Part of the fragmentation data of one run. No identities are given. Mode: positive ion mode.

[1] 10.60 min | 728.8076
87.0454 : 49
337.1029 : 55
648.3464 : 31
685.3694 : 52
685.4354 : 999
686.4393 : 396
687.4425 : 57
705.4667 : 81
706.1459 : 539
706.4875 : 502
706.8192 : 367
707.1541 : 128
707.4872 : 88
724.7744 : 38
724.8102 : 35
725.1499 : 201
725.4941 : 213
725.6018 : 134
725.8322 : 90
726.1605 : 125
726.4921 : 108
726.5901 : 82

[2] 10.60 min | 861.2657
87.0446 : 56
99.0802 : 35
215.1436 : 41
363.9131 : 32
421.9519 : 33
438.7968 : 33
525.3420 : 43
554.3765 : 47
679.4514 : 36
706.4737 : 42
737.4928 : 36
802.8906 : 79
803.2222 : 154
803.5443 : 165
803.8904 : 40
857.6631 : 153
857.9568 : 55
858.6174 : 71
858.6755 : 138
859.2844 : 152
859.6104 : 173
861.2643 : 999

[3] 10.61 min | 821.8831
81.0320 : 124
87.0411 : 124
117.0898 : 89
157.1266 : 99
306.2083 : 76
706.1487 : 197
716.1542 : 91
725.5613 : 74
780.2634 : 74
785.5352 : 72
802.8884 : 383
803.2288 : 271
803.5667 : 313
803.8807 : 124
804.2347 : 101
806.1856 : 71
818.2113 : 96
818.5863 : 200
818.9252 : 71
819.9016 : 239
820.2397 : 491
821.8876 : 999

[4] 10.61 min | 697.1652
81.0308 : 508
87.0450 : 367
99.0795 : 472
117.0901 : 999
157.1196 : 313
175.1329 : 394
186.1260 : 292
244.1656 : 540
247.8310 : 720
267.1771 : 533
273.1861 : 407
302.2071 : 387
325.2243 : 322
389.2514 : 382
409.2680 : 441
438.2891 : 536
447.2875 : 428
496.3304 : 554
496.8332 : 279
505.3347 : 722
583.3922 : 288
679.4598 : 340

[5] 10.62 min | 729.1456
117.0881 : 57
447.2877 : 68
685.4369 : 999
686.4407 : 486
687.4359 : 109
705.1174 : 64
705.8061 : 65
706.1502 : 944
706.4872 : 855
706.8224 : 511
707.1465 : 254
708.1658 : 60
725.1469 : 143
725.4934 : 420
725.5923 : 197
725.8281 : 285
726.1693 : 204
726.5114 : 214
726.5895 : 140
727.1807 : 95
727.4708 : 390
727.5912 : 109

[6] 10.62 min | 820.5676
87.0434 : 675
99.0829 : 500
305.1992 : 382
306.1835 : 460
417.2427 : 578
418.9950 : 362
450.9801 : 362
589.3376 : 392
706.0255 : 372
706.8349 : 450
763.1924 : 470
800.5587 : 519
802.8911 : 646
803.2212 : 783
803.5513 : 852
803.8887 : 382
816.5537 : 725
817.6423 : 382
818.0764 : 793
818.2448 : 999
818.5791 : 920
818.9155 : 685

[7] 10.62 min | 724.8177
186.1240 : 75
203.1238 : 63
327.0713 : 68
371.2433 : 66
559.3594 : 62
588.5356 : 134
685.3405 : 80
685.4320 : 999
686.4387 : 557
705.4877 : 62
706.1503 : 371
706.4839 : 782
706.8176 : 216
707.1548 : 130
707.4782 : 67
720.9683 : 70
721.4180 : 63
721.4927 : 135
721.5755 : 79
722.5218 : 64
723.1690 : 173
724.8139 : 585

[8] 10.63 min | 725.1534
81.0304 : 69
87.0442 : 107
115.0790 : 78
233.1702 : 61
337.1034 : 66
475.2819 : 66
493.6796 : 68
588.5441 : 75
685.4349 : 999
686.4390 : 486
687.4254 : 85
687.4683 : 83
706.1484 : 436
706.4799 : 543
706.8140 : 393
707.1457 : 205
717.5221 : 59
721.5012 : 140
722.5052 : 114
723.1644 : 110
723.5053 : 263
725.1590 : 789

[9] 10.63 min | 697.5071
87.0459 : 449
99.0817 : 700
117.0911 : 652
175.1331 : 573
233.1715 : 592
244.1672 : 582
248.1589 : 538
267.1794 : 528
273.1864 : 598
325.2222 : 700
389.2534 : 439
409.2624 : 849
438.2837 : 799
447.2912 : 776
467.3101 : 512
496.3261 : 999
505.3305 : 442
525.3491 : 468
525.8481 : 665
554.3734 : 442
554.8717 : 531
563.3785 : 493

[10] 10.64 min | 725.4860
87.0424 : 140
175.1349 : 58
296.1870 : 65
588.5299 : 105
685.4321 : 660
686.4402 : 260
687.4367 : 96
705.7840 : 47
706.1492 : 554
706.4822 : 673
706.8255 : 225
707.1447 : 98
707.4818 : 115
717.5133 : 55
722.5075 : 72
723.0309 : 46
723.1627 : 160
723.5040 : 203
723.5601 : 58
723.6243 : 71
723.8394 : 150
725.4885 : 999

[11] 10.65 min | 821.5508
87.0453 : 140
228.1517 : 73
229.1412 : 113
305.8795 : 56
337.1047 : 65
343.2420 : 122
387.2423 : 59
443.7842 : 56
563.3792 : 56
690.1226 : 61
706.4813 : 148
763.5851 : 64
802.8914 : 201
803.2283 : 376
803.5539 : 126
803.9139 : 163
804.5523 : 59
818.5779 : 78
818.6349 : 70
819.5972 : 164
819.8998 : 216
821.5456 : 999

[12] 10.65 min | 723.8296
101.0708 : 75
117.0901 : 83
203.1234 : 91
215.1433 : 75
283.2577 : 151
305.2020 : 116
505.3231 : 110
551.3212 : 73
588.5323 : 94
627.1854 : 80
667.7859 : 92
685.4335 : 999
686.4345 : 414
706.1511 : 462
706.4863 : 234
706.8268 : 253
720.5305 : 94
720.7746 : 83
720.8193 : 80
721.4922 : 315
721.8232 : 84
723.8260 : 135

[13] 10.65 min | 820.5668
87.0439 : 556
203.1275 : 426
215.1624 : 426
258.1659 : 321
603.5381 : 330
706.4808 : 999
707.1506 : 426
786.5413 : 374
802.8972 : 704
803.2206 : 460
803.5654 : 834
808.1389 : 452
816.5040 : 504
816.5601 : 956
817.0369 : 512
817.0988 : 330
817.5759 : 452
817.6357 : 469
817.8732 : 426
818.0659 : 434
818.2573 : 443
818.5762 : 365

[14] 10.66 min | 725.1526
81.0298 : 58
87.0442 : 91
175.1339 : 56
186.1242 : 36
200.1246 : 46
203.1312 : 52
287.1778 : 37
337.1068 : 57
588.5323 : 35
663.4496 : 34
685.4374 : 556
686.4411 : 231
706.1487 : 427
706.4850 : 399
706.8182 : 188
707.1519 : 96
721.5065 : 106
721.8357 : 37
722.4951 : 42
723.1564 : 161
723.4992 : 267
725.1523 : 999

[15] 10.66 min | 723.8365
81.0327 : 139
87.0456 : 161
117.0910 : 76
175.1298 : 90
272.1908 : 93
283.2621 : 94
438.2827 : 88
505.3337 : 97
563.3711 : 99
685.4328 : 999
686.4431 : 402
706.1476 : 478
706.4772 : 295
706.8028 : 104
718.4880 : 76
720.4698 : 105
720.5120 : 137
721.5113 : 297
721.6182 : 96

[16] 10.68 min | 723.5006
87.0444 : 224
117.0925 : 100
157.1207 : 137
186.1235 : 125
200.1242 : 99
215.1414 : 107
287.1829 : 86
503.3149 : 105
505.3300 : 94
551.3232 : 105
641.4418 : 137
679.4619 : 122
685.4379 : 999
686.4410 : 374
704.9760 : 112
706.1458 : 132
706.4898 : 186
709.4730 : 114
720.5875 : 107
721.1418 : 94
721.5039 : 290
721.8315 : 99

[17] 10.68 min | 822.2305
87.0430 : 125
117.0906 : 84
158.9632 : 81
233.1694 : 85
414.7733 : 66
487.3220 : 91
686.4418 : 69
706.1432 : 111
706.4857 : 128
707.8338 : 75
787.0335 : 99
802.8865 : 356
803.2171 : 557
803.5592 : 286
817.6398 : 79
818.5717 : 69
819.5612 : 89
819.8969 : 441
820.2238 : 321
820.5558 : 612
820.6659 : 71
822.2243 : 999

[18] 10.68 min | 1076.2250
87.0433 : 56
221.1263 : 32
292.1851 : 32
337.1038 : 39
458.9281 : 32
652.8492 : 29
998.6683 : 33
1015.4827 : 30
1026.7056 : 42
1030.4114 : 27
1047.7197 : 72
1048.2175 : 118
1048.7504 : 32
1052.7406 : 32
1061.0601 : 37
1068.4473 : 27
1073.1830 : 55
1073.2560 : 204
1073.7242 : 146
1074.2548 : 118
1074.5477 : 34
1076.2219 : 999

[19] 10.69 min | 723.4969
81.0322 : 120
87.0447 : 275
99.0798 : 120
117.0930 : 159
229.1452 : 96
267.1790 : 111
337.0984 : 102
389.2763 : 85
447.3164 : 105
457.2814 : 91
685.4389 : 999
686.4416 : 388
687.4392 : 85
706.1433 : 390
706.4863 : 156
718.4976 : 98
719.9882 : 91
720.4742 : 174
720.6146 : 111
721.5023 : 210
721.8575 : 85
723.4908 : 347

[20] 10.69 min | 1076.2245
87.0420 : 45
99.0799 : 32
203.1304 : 35
337.1511 : 33
654.9362 : 31
706.1459 : 36
729.1636 : 31
992.9540 : 36
1005.1691 : 30
1023.7974 : 34
1047.7203 : 48
1048.2223 : 120
1048.7394 : 43
1049.2057 : 48
1052.7133 : 32
1053.2236 : 67
1073.2570 : 146
1073.7554 : 144
1074.1281 : 31
1074.2468 : 144
1074.7189 : 55
1076.2240 : 999

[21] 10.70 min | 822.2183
99.0799 : 116
685.4343 : 70
706.1322 : 70
706.4954 : 82
706.8380 : 55
786.5392 : 100
802.8853 : 217
803.1356 : 72
803.2252 : 411
803.5462 : 201
803.8876 : 75
804.2387 : 62
818.5682 : 88
818.6057 : 93
818.9231 : 84
819.0817 : 71
819.5962 : 59
819.8484 : 76
819.8998 : 219
820.2383 : 401
820.5738 : 532
822.2245 : 999

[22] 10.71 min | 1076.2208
87.0445 : 137
803.9046 : 33
806.5247 : 28
821.8806 : 30
954.5625 : 30
966.1826 : 31
989.6816 : 37
996.4611 : 30
1040.9933 : 28
1047.7289 : 144
1048.2385 : 101
1048.6829 : 31
1049.2419 : 37
1052.7263 : 46
1053.2097 : 41
1053.7385 : 29
1073.2700 : 149
1073.7489 : 215
1073.8949 : 32
1074.2555 : 138
1074.3466 : 56
1076.2246 : 999

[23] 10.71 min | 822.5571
81.0316 : 124
87.0442 : 329
343.2717 : 104
706.1508 : 159
706.5125 : 170
749.0579 : 110
802.5297 : 118
802.8841 : 469
803.2224 : 383
803.5562 : 359
803.8911 : 156
804.2221 : 116
818.5815 : 132
818.9244 : 172
819.6169 : 126
819.9017 : 371
820.2415 : 547
820.5618 : 860
820.9083 : 437
820.9788 : 116
821.0532 : 168
822.5640 : 999

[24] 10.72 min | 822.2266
87.0454 : 75
158.9679 : 48
203.1164 : 61
229.1393 : 52
285.8528 : 50
400.2646 : 48
539.3437 : 52
685.4152 : 52
706.4966 : 84
787.5746 : 57
802.8835 : 215
803.2176 : 318
803.5450 : 147
803.8807 : 116
806.8630 : 66
818.5711 : 121
819.8993 : 256
820.2285 : 449
820.3530 : 50
820.4778 : 76
820.5671 : 386
822.2250 : 999

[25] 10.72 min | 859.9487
117.0892 : 318
175.1324 : 219
337.1039 : 240
447.3016 : 448
467.3094 : 261
496.3244 : 332
496.8341 : 290
505.3352 : 219
554.3678 : 268
612.9017 : 272
641.4368 : 367
679.4694 : 381
728.4998 : 244
795.5482 : 279
796.5452 : 222
803.2189 : 590
803.5583 : 526
853.5952 : 215
854.5695 : 233
856.2616 : 244
857.6611 : 473
859.9464 : 999

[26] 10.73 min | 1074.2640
87.0231 : 117
87.0424 : 268
175.1358 : 143
229.1414 : 121
233.1781 : 158
240.1679 : 195
261.1789 : 136
387.2388 : 154
387.2747 : 151
706.4640 : 117
706.8334 : 191
725.1451 : 198
741.5082 : 125
866.6630 : 140
1047.7245 : 154
1052.7264 : 187
1053.2224 : 151
1053.7435 : 220
1071.2279 : 136
1071.7491 : 283
1072.2903 : 136
1074.2596 : 999

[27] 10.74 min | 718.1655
87.0432 : 325
99.0786 : 143
117.0924 : 336
185.1154 : 106
193.2057 : 101
200.1193 : 265
283.2706 : 147
313.1961 : 129
337.1059 : 292
365.1368 : 110
409.7675 : 113
410.7669 : 99
429.2892 : 157
437.2711 : 115
647.3809 : 101
649.4135 : 101
715.4713 : 497
715.5374 : 138
715.6098 : 168
715.8195 : 999
716.1587 : 509
716.4787 : 460

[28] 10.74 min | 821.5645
87.0424 : 550
185.1181 : 260
229.1441 : 248
344.2257 : 226
354.2320 : 205
561.3593 : 256
684.9532 : 183
685.4502 : 226
706.5034 : 235
762.9761 : 201
802.8841 : 597
803.2225 : 550
803.5486 : 329
803.8897 : 307
806.8752 : 218
817.5705 : 226
818.2624 : 316
818.5851 : 277
818.9152 : 252
819.2486 : 282
819.5755 : 218
819.8973 : 999

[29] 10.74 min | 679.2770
117.0899 : 15
243.1038 : 20
283.2579 : 27
337.1038 : 418
338.1058 : 99
339.1182 : 18
365.1364 : 999
366.1387 : 279
515.3073 : 14
526.3671 : 13
551.3260 : 24
607.3893 : 15
631.4054 : 33
652.9731 : 19
663.4512 : 39
664.4498 : 43
675.4408 : 22
675.9399 : 14
676.4428 : 24
677.4134 : 209
677.5626 : 16
677.5956 : 16

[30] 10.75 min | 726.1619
87.0444 : 99
99.0792 : 87
233.1728 : 65
417.2484 : 46
467.8149 : 51
487.3280 : 49
496.3315 : 46
563.3743 : 52
685.4363 : 468
686.4384 : 183
687.4444 : 63
704.4739 : 45
706.1510 : 156
706.4862 : 226
706.8145 : 139
718.0175 : 45
723.4174 : 58
723.4955 : 228
723.8395 : 273
724.1735 : 138
724.5052 : 163
726.1641 : 999

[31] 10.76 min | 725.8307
81.0312 : 46
87.0437 : 71
101.0944 : 23
117.0889 : 32
175.1335 : 31
233.1731 : 41
273.1891 : 31
302.2093 : 24
363.9149 : 28
679.4615 : 26
685.4367 : 181
686.4404 : 74
687.4326 : 22
706.1523 : 51
706.4776 : 54
706.8230 : 42
722.5151 : 24
723.1639 : 88
723.4976 : 180
723.8369 : 142
724.1789 : 120
725.8311 : 999

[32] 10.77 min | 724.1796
81.0304 : 283
87.0434 : 216
99.0795 : 163
215.1451 : 170
267.1757 : 155
447.2840 : 170
505.3325 : 195
563.3828 : 176
621.4141 : 152
685.4365 : 999
686.4451 : 413
706.4872 : 163
706.8208 : 147
721.5267 : 173
721.5636 : 190
721.8325 : 186
722.5247 : 192
724.1771 : 663

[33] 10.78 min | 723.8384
81.0306 : 172
87.0437 : 602
99.0797 : 150
117.0900 : 167
145.0850 : 134
233.1782 : 129
244.1702 : 138
305.8734 : 156
325.2138 : 141
363.9177 : 140
389.2452 : 188
447.2981 : 221
467.3004 : 128
505.3361 : 175
554.3755 : 141
685.4349 : 999
686.4423 : 167
719.4742 : 137
721.5063 : 276
723.8441 : 548

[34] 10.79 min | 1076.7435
81.0345 : 27
87.0429 : 52
457.2840 : 29
726.1750 : 36
853.5986 : 49
874.5858 : 28
911.6326 : 35
978.9820 : 30
1047.2054 : 32
1048.2288 : 55
1049.2806 : 30
1052.7319 : 49
1053.2144 : 61
1053.2708 : 41
1053.7231 : 27
1073.2261 : 122
1073.3007 : 40
1073.7449 : 112
1073.8639 : 46
1074.2603 : 177
1074.7642 : 118
1076.7421 : 999

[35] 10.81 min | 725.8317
87.0442 : 20
117.0908 : 38
267.1781 : 25
305.8775 : 18
363.9189 : 24
389.2491 : 22
438.2917 : 19
447.2913 : 19
467.3073 : 21
496.3264 : 20
525.3516 : 20
583.3953 : 20
679.4637 : 24
685.4376 : 96
686.4385 : 22
706.4882 : 20
722.5223 : 19
723.1631 : 56
723.4983 : 48
723.8431 : 114
724.1804 : 80
725.8314 : 999

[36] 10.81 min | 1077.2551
87.0472 : 47
117.0893 : 27
175.1331 : 26
200.1217 : 28
203.1329 : 28
563.3663 : 29
621.4160 : 22
853.5626 : 41
911.6070 : 24
942.6856 : 25
969.6431 : 22
1027.6987 : 32
1053.2272 : 32
1073.2585 : 38
1073.7531 : 48
1074.0883 : 22
1074.2725 : 102
1074.7721 : 103
1075.2775 : 127
1075.5516 : 44
1075.7303 : 469
1077.2462 : 999

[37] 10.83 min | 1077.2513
117.0905 : 35
389.2483 : 21
559.3662 : 16
563.3736 : 17
621.4297 : 16
691.9716 : 16
737.5091 : 17
795.5392 : 25
853.5930 : 19
911.6298 : 21
1027.7218 : 18
1052.7067 : 41
1053.2247 : 27
1053.7233 : 20
1054.2340 : 16
1073.2571 : 36
1073.7551 : 68
1074.2479 : 77
1074.7748 : 144
1075.2738 : 145
1075.7361 : 291
1077.2465 : 999

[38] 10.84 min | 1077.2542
81.0310 : 19
87.0461 : 44
99.0792 : 23
117.0917 : 19
175.1284 : 16
206.1341 : 16
390.2592 : 15
563.3696 : 33
621.4166 : 17
795.5317 : 22
796.5459 : 23
853.5838 : 26
911.6096 : 21
1068.9065 : 16
1073.2377 : 52
1073.7529 : 55
1074.2659 : 137
1074.7805 : 114
1075.0588 : 16
1075.2789 : 48
1075.7253 : 233
1077.2488 : 999

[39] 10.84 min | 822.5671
117.0905 : 73
175.1339 : 42
337.1136 : 58
438.2834 : 47
467.3114 : 66
553.3732 : 58
612.4132 : 47
612.9212 : 111
685.4258 : 63
725.8326 : 55
786.5598 : 57
802.8785 : 115
803.2309 : 119
803.5570 : 117
815.2376 : 44
819.9007 : 113
820.2164 : 184
820.5178 : 48
820.5676 : 158
820.9185 : 178
821.0414 : 85
822.5637 : 999

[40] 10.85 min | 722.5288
81.0308 : 519
87.0434 : 666
99.0793 : 488
117.0899 : 921
157.1223 : 616
175.1317 : 433
233.1706 : 461
247.8302 : 580
305.8727 : 624
306.2067 : 419
363.9139 : 422
380.2448 : 494
389.2479 : 516
409.2672 : 447
438.2880 : 549
447.2958 : 999
467.3058 : 702
505.3276 : 483
545.3633 : 444
563.3704 : 483
679.4575 : 749
685.4291 : 777

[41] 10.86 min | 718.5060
81.0301 : 422
87.0451 : 442
99.0792 : 396
117.0921 : 999
203.1267 : 359
215.1450 : 550
233.1744 : 637
247.8284 : 446
267.1737 : 516
273.1932 : 375
363.9133 : 506
389.2512 : 496
438.2906 : 748
447.2939 : 523
467.3108 : 969
467.8114 : 332
505.3354 : 500
525.8616 : 519
563.3926 : 486
621.4213 : 490
679.4550 : 577
715.8153 : 557

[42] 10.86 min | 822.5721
81.0331 : 37
87.0425 : 63
117.0894 : 69
226.9469 : 49
325.2217 : 37
342.2187 : 37
380.2456 : 42
496.3251 : 51
525.3535 : 41
802.8511 : 42
802.8991 : 56
803.2247 : 41
803.5459 : 54
803.8896 : 41
806.5442 : 56
818.5589 : 39
819.9141 : 77
820.2357 : 110
820.5765 : 216
820.9087 : 101
821.0565 : 37
822.5680 : 999

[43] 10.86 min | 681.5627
117.0914 : 22
158.1225 : 15
226.9536 : 16
243.0944 : 17
264.2779 : 16
337.1036 : 457
338.1064 : 104
365.1352 : 999
366.0959 : 17
366.1393 : 330
384.1428 : 16
495.2672 : 25
551.3355 : 22
607.3860 : 24
662.3968 : 18
663.4691 : 20
677.9250 : 17
677.9915 : 18
678.4143 : 68
679.4131 : 46
679.4928 : 21
681.5646 : 333

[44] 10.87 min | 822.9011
159.1380 : 41
286.8694 : 47
496.3323 : 72
496.8316 : 50
525.3510 : 56
615.5760 : 55
786.5302 : 49
803.2441 : 47
803.5604 : 60
806.8813 : 52
815.2399 : 54
818.8939 : 45
819.2554 : 48
819.9044 : 129
820.2469 : 130
820.5029 : 80
820.5765 : 257
820.9050 : 202
821.0543 : 44
821.2521 : 176
821.3217 : 44
822.8997 : 999

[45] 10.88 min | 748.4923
337.1000 : 107
351.2116 : 69
365.1404 : 99
597.2933 : 69
615.5789 : 126
676.5861 : 226
677.5847 : 215
724.9617 : 69
725.1414 : 148
725.4950 : 999
725.8325 : 904
726.1663 : 623
726.4966 : 156
744.5076 : 259
744.8457 : 251
745.1669 : 267
745.5063 : 287
745.8757 : 95
746.5087 : 85
746.5917 : 69
746.6491 : 90
748.4969 : 103

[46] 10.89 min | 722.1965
99.0802 : 509
117.0907 : 910
186.1242 : 412
215.1461 : 432
247.8327 : 440
305.8688 : 519
313.1966 : 416
325.2190 : 505
389.2505 : 660
438.2858 : 676
438.7921 : 397
447.2915 : 827
467.3080 : 839
496.3306 : 713
505.3309 : 544
525.3480 : 656
525.8511 : 436
563.3738 : 558
621.4158 : 618
679.4583 : 999
685.4390 : 538
719.4894 : 412

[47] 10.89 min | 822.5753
99.0802 : 48
117.0897 : 42
383.9280 : 37
421.9623 : 37
525.3444 : 38
615.5837 : 57
737.5110 : 55
785.5518 : 39
795.5471 : 43
802.8945 : 86
803.2178 : 48
803.5582 : 38
803.8951 : 48
815.2500 : 35
818.5875 : 34
818.9216 : 34
819.5818 : 45
819.9017 : 97
820.2450 : 72
820.5752 : 242
820.9153 : 223
822.5737 : 999

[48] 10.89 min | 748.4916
295.1639 : 52
327.2216 : 74
609.4882 : 114
676.5818 : 121
677.5909 : 184
701.4783 : 54
724.8071 : 60
725.1403 : 85
725.4988 : 754
725.7056 : 84
725.8301 : 999
726.1641 : 515
726.5046 : 337
726.8436 : 153
744.1494 : 65
744.4939 : 184
744.8320 : 537
745.1697 : 389
745.5030 : 199
745.8558 : 79
746.5225 : 81
746.8554 : 66

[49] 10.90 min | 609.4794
186.1286 : 75
226.9524 : 94
234.2402 : 66
282.2545 : 55
283.2620 : 158
292.1121 : 60
309.2867 : 83
327.2248 : 999
328.2343 : 213
329.2433 : 102
337.1025 : 100
338.1024 : 55
363.9292 : 73
377.2092 : 62
481.2630 : 75
575.3866 : 68
588.3876 : 98
606.4323 : 102
607.3994 : 64
607.5198 : 62
607.9161 : 85
609.4849 : 971

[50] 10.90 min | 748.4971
152.1264 : 61
215.1560 : 54
309.2834 : 102
327.2288 : 200
609.4830 : 167
610.4798 : 62
615.5748 : 70
676.5811 : 59
702.4642 : 46
706.4891 : 51
725.1522 : 71
725.4960 : 992
725.6873 : 52
725.8348 : 999
726.1657 : 550
726.5025 : 194
744.5103 : 223
744.8412 : 304
745.1739 : 291
745.5126 : 180
745.5747 : 89
746.6395 : 46

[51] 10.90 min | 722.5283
99.0795 : 541
101.0956 : 414
117.0907 : 605
157.1227 : 564
175.1354 : 497
186.1241 : 663
247.8299 : 476
267.1790 : 412
409.2677 : 568
438.2910 : 783
447.2939 : 828
467.3138 : 999
496.3310 : 667
496.8307 : 440
505.3293 : 853
525.3501 : 457
554.3683 : 540
554.8698 : 425
563.3773 : 457
621.4158 : 778
679.4600 : 673
685.4291 : 437

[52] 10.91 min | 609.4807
158.9593 : 31
186.1202 : 38
206.1242 : 38
215.1367 : 31
229.1412 : 44
242.2925 : 42
247.8168 : 37
283.2657 : 122
295.1073 : 29
312.2987 : 31
324.3195 : 32
327.2252 : 818
328.1959 : 37
328.2296 : 159
337.1030 : 59
474.1783 : 32
524.8428 : 32
560.9489 : 34
607.3708 : 30
607.4103 : 27
607.9217 : 66
609.4835 : 999

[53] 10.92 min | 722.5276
99.0806 : 535
101.0957 : 591
117.0902 : 565
175.1321 : 748
233.1748 : 533
247.8306 : 578
267.1775 : 818
305.8678 : 515
306.2072 : 458
325.2232 : 782
380.2470 : 531
389.2505 : 672
409.2687 : 999
438.2920 : 754
447.2933 : 859
467.3092 : 795
496.3235 : 728
505.3325 : 636
525.3505 : 591
563.3736 : 548
621.4142 : 744
685.4334 : 449

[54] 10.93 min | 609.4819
87.0449 : 36
88.0750 : 37
107.9632 : 37
159.1373 : 42
175.9608 : 62
226.9457 : 62
228.8245 : 38
233.1744 : 40
281.0952 : 37
283.2621 : 67
327.2269 : 825
328.2311 : 214
329.2259 : 51
337.0982 : 87
539.3090 : 36
561.3090 : 36
570.0173 : 44
603.7337 : 41
606.3499 : 36
607.3771 : 101
607.4472 : 53
609.4825 : 999

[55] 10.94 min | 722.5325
81.0310 : 404
99.0799 : 767
117.0900 : 893
215.1457 : 650
233.1713 : 480
247.8296 : 578
267.1768 : 664
313.1964 : 407
325.2223 : 405
389.2488 : 806
409.2684 : 460
438.2897 : 450
447.2933 : 608
467.3025 : 462
467.8158 : 420
496.3290 : 999
496.8284 : 425
505.3346 : 478
525.3538 : 459
563.3765 : 600
621.4157 : 812
679.4562 : 780

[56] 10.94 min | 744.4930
87.0433 : 250
117.0919 : 79
157.1208 : 88
295.8525 : 63
309.2826 : 67
310.2852 : 61
327.2291 : 113
415.2276 : 63
609.4959 : 137
610.4888 : 57
725.5004 : 514
725.8383 : 585
726.1675 : 488
726.5038 : 110
726.8222 : 109
741.1738 : 83
741.5002 : 58
741.5352 : 68
741.9827 : 81
742.5107 : 332
742.8419 : 291
744.5001 : 999

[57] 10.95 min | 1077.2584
99.0800 : 22
157.1245 : 15
360.2472 : 16
389.2458 : 11
563.3690 : 23
621.4210 : 17
622.4261 : 20
679.4716 : 15
737.4969 : 14
738.4879 : 16
795.5332 : 24
853.5963 : 18
893.6027 : 12
911.6357 : 16
912.6336 : 13
970.6667 : 13
1027.7076 : 19
1028.7164 : 11
1074.2784 : 84
1074.7666 : 118
1075.2769 : 70
1077.2520 : 999

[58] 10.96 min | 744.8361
87.0438 : 254
229.1426 : 92
287.1785 : 75
325.2211 : 51
337.1003 : 50
353.8975 : 47
609.4830 : 54
610.4851 : 75
676.5922 : 50
725.1474 : 57
725.4988 : 597
725.8334 : 678
726.1677 : 624
726.4961 : 249
727.1750 : 59
728.8210 : 50
741.5253 : 107
742.3891 : 52
742.5032 : 338
742.8478 : 293
743.1836 : 432
744.8340 : 999

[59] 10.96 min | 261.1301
90.9761 : 68
191.0628 : 25
216.0255 : 26
261.1312 : 999

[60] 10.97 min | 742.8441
81.0310 : 399
87.0440 : 959
117.0909 : 197
203.1293 : 346
365.1558 : 246
447.3065 : 185
452.2791 : 205
609.4907 : 644
725.4884 : 999
725.8307 : 697
726.1654 : 733
726.4906 : 274
729.2202 : 177
738.8393 : 189
739.6038 : 222
739.7800 : 282
739.8076 : 346
740.8453 : 193
741.1801 : 254
742.8427 : 902

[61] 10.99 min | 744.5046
87.0439 : 211
200.1259 : 49
235.1590 : 44
255.1493 : 46
287.1869 : 37
313.2007 : 51
315.2044 : 40
337.0998 : 49
354.2114 : 37
417.2479 : 37
720.4924 : 38
725.4981 : 295
725.8373 : 408
726.1560 : 145
726.5073 : 112
726.8375 : 49
741.5240 : 52
741.6097 : 37
742.1598 : 40
742.5123 : 264
742.8521 : 199
744.4984 : 999

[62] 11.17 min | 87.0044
85.5069 : 274
86.0048 : 101
87.0051 : 999
87.4988 : 172

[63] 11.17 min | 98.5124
77.9983 : 35
80.9747 : 43
86.0072 : 51
87.0043 : 999
88.9509 : 50
89.9623 : 32
90.9471 : 163
92.0051 : 53
96.0097 : 682
97.0099 : 256

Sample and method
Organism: Homo sapiens
Mass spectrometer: maXis
Material: feces
Title: Danone fermentation study
Accession: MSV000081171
